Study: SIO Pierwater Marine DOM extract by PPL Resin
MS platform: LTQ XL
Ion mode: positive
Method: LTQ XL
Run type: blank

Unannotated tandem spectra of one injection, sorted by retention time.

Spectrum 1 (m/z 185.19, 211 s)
153.1272 : 100
157.0732 : 12
167.1523 : 52

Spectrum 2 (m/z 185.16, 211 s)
141.0503 : 11
152.9908 : 100
157.0518 : 18
167.1189 : 49

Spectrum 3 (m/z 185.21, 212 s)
112.1337 : 5
125.1480 : 11
153.1487 : 92
167.0563 : 100
185.2061 : 12

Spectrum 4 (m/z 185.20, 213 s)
109.0786 : 6
129.1124 : 4
139.0544 : 10
144.9064 : 12
153.1764 : 100
157.0288 : 9
167.0958 : 78

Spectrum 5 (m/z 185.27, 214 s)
77.0375 : 4
143.1710 : 16
153.1704 : 100
157.1428 : 11
167.1212 : 71
167.9856 : 5
170.9302 : 9

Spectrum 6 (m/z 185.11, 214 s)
153.0652 : 100
157.0189 : 6
166.9967 : 41

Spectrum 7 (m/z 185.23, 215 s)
101.0955 : 6
106.9802 : 4
124.9573 : 10
153.1405 : 100
167.2066 : 83

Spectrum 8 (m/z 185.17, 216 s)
145.0524 : 6
153.1848 : 100
157.0751 : 17
167.1376 : 93
168.1321 : 4
169.0394 : 18

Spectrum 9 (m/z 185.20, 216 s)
86.0255 : 5
149.1138 : 5
153.0649 : 100
167.0759 : 37
170.9643 : 6

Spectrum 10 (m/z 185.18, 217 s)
139.0432 : 6
152.1935 : 7
153.1460 : 100
167.1646 : 49

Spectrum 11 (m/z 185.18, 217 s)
101.1320 : 4
117.1044 : 8
143.0187 : 9
144.9739 : 6
153.0353 : 100
167.0638 : 73

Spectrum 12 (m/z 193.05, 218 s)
104.8556 : 4
107.9336 : 23
119.0406 : 9
121.0009 : 6
121.9832 : 6
133.0240 : 11
135.0120 : 100
147.1431 : 6
151.1351 : 5
152.0234 : 5
161.0614 : 28
175.1486 : 29

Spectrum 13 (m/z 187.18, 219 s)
107.1449 : 17
119.0489 : 11
127.1402 : 9
129.0049 : 100
138.0787 : 13
144.9568 : 11
155.0868 : 84
169.0654 : 26
170.0976 : 8
173.1234 : 10

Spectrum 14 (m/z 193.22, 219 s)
105.0828 : 7
119.1217 : 6
131.1031 : 7
133.0785 : 13
134.8823 : 100
151.0738 : 14
157.1262 : 8
161.2034 : 45
165.0575 : 13
175.1129 : 22

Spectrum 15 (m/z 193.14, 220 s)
62.9178 : 5
107.8722 : 8
117.1287 : 14
131.1235 : 10
135.1212 : 100
147.1497 : 9
149.1838 : 13
151.1566 : 16
161.1949 : 24
165.1594 : 24
175.0331 : 49

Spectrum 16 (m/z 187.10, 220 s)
87.9562 : 8
123.1237 : 10
129.1407 : 100
142.9973 : 25
155.1980 : 97
159.0875 : 10
169.0531 : 32

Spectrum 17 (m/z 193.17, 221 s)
94.1041 : 10
123.1430 : 5
132.0970 : 9
132.8968 : 7
134.9887 : 61
143.1278 : 6
149.0769 : 28
161.1885 : 100
165.1321 : 26
175.1080 : 43
176.1903 : 10
179.1177 : 7

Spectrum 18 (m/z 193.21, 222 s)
109.0576 : 4
119.1522 : 7
119.9601 : 6
133.1177 : 9
135.0724 : 100
137.1044 : 11
161.0926 : 35
163.0459 : 6
165.0205 : 10
175.1072 : 40
191.0108 : 5

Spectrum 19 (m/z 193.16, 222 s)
77.0792 : 5
80.9413 : 6
95.0213 : 17
107.9604 : 9
121.1559 : 11
123.1625 : 4
131.1614 : 13
133.0547 : 70
133.9855 : 11
135.0277 : 100
136.0505 : 7
147.1598 : 7
161.1508 : 38
175.1587 : 34
176.1713 : 19

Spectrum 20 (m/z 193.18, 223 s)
108.0310 : 9
109.0585 : 4
120.9931 : 6
133.0241 : 10
135.0875 : 100
146.8211 : 8
151.1279 : 30
160.9109 : 19
165.1531 : 5
175.0883 : 89

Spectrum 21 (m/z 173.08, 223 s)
78.8776 : 6
131.0213 : 13
141.1421 : 100
145.1416 : 70
146.9798 : 7
154.9568 : 62

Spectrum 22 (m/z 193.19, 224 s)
133.0673 : 22
135.0441 : 100
138.0765 : 5
151.0866 : 36
161.1755 : 24
164.9772 : 15

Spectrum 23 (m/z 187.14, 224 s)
79.0360 : 19
85.0426 : 7
104.9604 : 7
112.9450 : 14
129.0831 : 73
142.8703 : 10
155.1351 : 100
159.0448 : 35

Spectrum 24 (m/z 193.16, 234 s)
77.1032 : 7
81.1107 : 15
117.1242 : 7
132.9782 : 41
133.8866 : 13
135.0741 : 100
136.9592 : 15
149.1387 : 12
151.1469 : 10
161.0990 : 11
165.0836 : 16
175.1680 : 37
176.1070 : 5
178.1236 : 7

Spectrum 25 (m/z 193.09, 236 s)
107.9899 : 11
131.0793 : 16
133.0284 : 47
135.1002 : 100
146.9355 : 16
161.0472 : 63
165.1116 : 36
169.1636 : 5
175.0121 : 52
176.1209 : 6

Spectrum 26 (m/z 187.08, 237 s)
95.0242 : 12
129.0080 : 100
130.0427 : 15
131.0587 : 17
145.1613 : 18
155.0935 : 71
159.0449 : 41
169.0611 : 32

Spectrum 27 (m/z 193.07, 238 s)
131.1025 : 5
133.0845 : 17
135.0389 : 100
149.0778 : 18
150.1056 : 4
161.0806 : 24
165.1474 : 7
175.0301 : 24

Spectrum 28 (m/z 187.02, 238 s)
99.1349 : 6
123.1293 : 6
125.1568 : 24
127.1148 : 10
128.9383 : 100
131.1477 : 21
144.0096 : 4
154.1528 : 22
155.1076 : 35
157.0776 : 6
158.1024 : 7
159.1633 : 34
168.1842 : 12
169.2087 : 30

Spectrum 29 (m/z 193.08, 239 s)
108.1185 : 12
119.1045 : 13
130.9998 : 5
133.0718 : 48
135.0587 : 100
143.1308 : 6
161.1680 : 54
165.1862 : 44
175.2080 : 53

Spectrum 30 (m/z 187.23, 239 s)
63.0634 : 11
91.0540 : 18
128.8718 : 100
145.0739 : 15
155.1405 : 54
159.1129 : 45
160.2041 : 7
167.9718 : 9
169.0374 : 15

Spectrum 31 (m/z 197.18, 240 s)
69.0104 : 5
81.1013 : 8
123.1656 : 6
129.0167 : 13
133.1107 : 4
134.0309 : 10
137.1021 : 16
153.1436 : 11
155.1157 : 6
157.1047 : 31
161.1476 : 23
164.0741 : 5
165.1404 : 100
169.1603 : 63
179.1046 : 73
180.1942 : 8
183.1944 : 10

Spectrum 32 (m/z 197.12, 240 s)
63.0310 : 6
105.0757 : 6
123.1200 : 9
125.0950 : 13
129.1011 : 7
137.1475 : 12
138.9708 : 65
153.0888 : 18
157.1693 : 13
165.1488 : 100
167.1427 : 7
168.2169 : 5
179.0784 : 55

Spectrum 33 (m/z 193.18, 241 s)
135.0991 : 100
142.9720 : 7
147.0460 : 4
161.1300 : 26
165.1376 : 7
175.1399 : 19

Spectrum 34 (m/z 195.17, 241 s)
102.9223 : 5
107.0057 : 5
121.1206 : 11
122.9822 : 17
135.0532 : 70
136.9844 : 19
147.0724 : 6
151.1075 : 66
153.0231 : 8
157.9953 : 11
163.1616 : 57
165.0808 : 6
167.1328 : 24
167.8796 : 18
177.1850 : 100

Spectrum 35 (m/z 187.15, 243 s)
85.0127 : 11
125.0959 : 21
126.9746 : 6
129.0040 : 100
143.1067 : 11
145.1434 : 12
150.8619 : 6
154.9636 : 48
169.1336 : 51
172.1089 : 26

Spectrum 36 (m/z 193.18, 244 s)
119.0263 : 4
131.0481 : 6
135.0524 : 100
136.0517 : 7
149.1630 : 12
157.1946 : 17
160.9537 : 26
165.1848 : 30
175.1027 : 44
177.8978 : 19

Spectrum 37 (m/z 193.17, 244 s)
95.0479 : 7
119.1003 : 6
133.1231 : 15
135.0248 : 100
161.1344 : 47
163.9014 : 13
175.0428 : 39
178.2078 : 19

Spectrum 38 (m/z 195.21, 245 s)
82.9522 : 9
107.0614 : 9
135.0774 : 61
137.0218 : 20
138.9541 : 12
163.0607 : 53
167.1503 : 7
177.1644 : 100

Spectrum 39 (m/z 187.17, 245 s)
103.0411 : 13
128.9981 : 51
138.1023 : 5
144.1828 : 6
145.1287 : 11
145.9677 : 10
151.0614 : 14
155.1232 : 100
158.8955 : 23
169.0999 : 49
173.1543 : 14

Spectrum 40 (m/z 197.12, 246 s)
89.0448 : 4
109.0994 : 5
123.0923 : 13
125.0478 : 5
129.0423 : 20
135.0972 : 5
137.0261 : 32
139.0840 : 85
151.0895 : 8
152.0182 : 5
157.0160 : 9
161.0800 : 25
165.1295 : 64
179.0597 : 100

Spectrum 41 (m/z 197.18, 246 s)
110.9664 : 9
123.0854 : 7
127.0327 : 8
133.0683 : 4
139.0819 : 100
155.0349 : 14
157.0900 : 6
165.0538 : 86
169.1705 : 12
179.1716 : 47
183.0645 : 8

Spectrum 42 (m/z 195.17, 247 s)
110.9872 : 38
123.0965 : 20
133.0922 : 41
135.0641 : 64
136.0249 : 15
137.1268 : 28
151.1741 : 18
152.0464 : 9
162.9930 : 100
167.2153 : 21
177.1301 : 81
178.1793 : 11
180.1279 : 5

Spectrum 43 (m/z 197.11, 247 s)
82.9334 : 17
91.0390 : 9
135.0930 : 17
137.1206 : 51
139.0890 : 50
147.0211 : 16
152.8512 : 9
155.0753 : 16
157.0731 : 21
160.9611 : 16
165.1963 : 48
167.1265 : 14
168.9048 : 30
179.1928 : 100
180.1253 : 18
182.0828 : 10

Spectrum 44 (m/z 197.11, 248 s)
123.0370 : 14
128.9963 : 14
139.0823 : 100
140.9865 : 23
142.9260 : 6
153.0055 : 20
155.1263 : 7
157.0468 : 11
165.1406 : 87
169.1302 : 23
179.1032 : 94

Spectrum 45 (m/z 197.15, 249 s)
125.0800 : 12
139.1562 : 100
155.1098 : 9
159.1615 : 17
161.1973 : 16
165.0490 : 58
179.1603 : 65

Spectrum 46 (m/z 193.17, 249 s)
107.9417 : 12
120.9270 : 7
133.0647 : 24
135.0192 : 100
147.0728 : 5
148.9220 : 6
151.1024 : 17
161.0916 : 31
175.1888 : 25

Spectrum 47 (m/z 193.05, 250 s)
107.9945 : 6
120.9946 : 10
131.1469 : 6
133.1617 : 23
135.0257 : 100
149.0811 : 7
150.9576 : 13
157.1486 : 7
161.1108 : 21
165.0781 : 7
176.0123 : 8

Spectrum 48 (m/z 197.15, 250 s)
63.0363 : 6
94.9397 : 5
109.0566 : 9
123.0624 : 8
125.1118 : 14
128.9711 : 9
137.1312 : 28
139.1318 : 100
153.0038 : 5
155.1533 : 5
156.9884 : 11
161.1997 : 6
165.1281 : 44
179.1526 : 44

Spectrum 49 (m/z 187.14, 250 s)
95.0502 : 10
119.1503 : 9
125.1550 : 5
127.1102 : 9
129.0903 : 76
141.0871 : 19
155.1665 : 100
159.0757 : 17
169.1873 : 37
178.1201 : 22
187.1422 : 7

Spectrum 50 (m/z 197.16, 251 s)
82.1181 : 7
119.0819 : 6
122.9624 : 9
125.1271 : 6
128.9215 : 8
137.0696 : 34
139.0885 : 95
153.1874 : 13
156.8978 : 10
161.1964 : 11
165.1570 : 100
167.0061 : 8
169.1818 : 8
179.1829 : 79
180.1621 : 11
182.0073 : 8
182.9213 : 4

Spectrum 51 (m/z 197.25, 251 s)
129.0778 : 6
137.0846 : 15
138.0854 : 14
139.0518 : 100
153.1402 : 14
155.1945 : 5
156.9551 : 9
165.0702 : 97
179.1041 : 51
180.1944 : 34
182.0879 : 12
